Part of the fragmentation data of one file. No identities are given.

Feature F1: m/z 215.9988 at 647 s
30-100% | 215.9987; 159.9726
0-5% | 123.9954
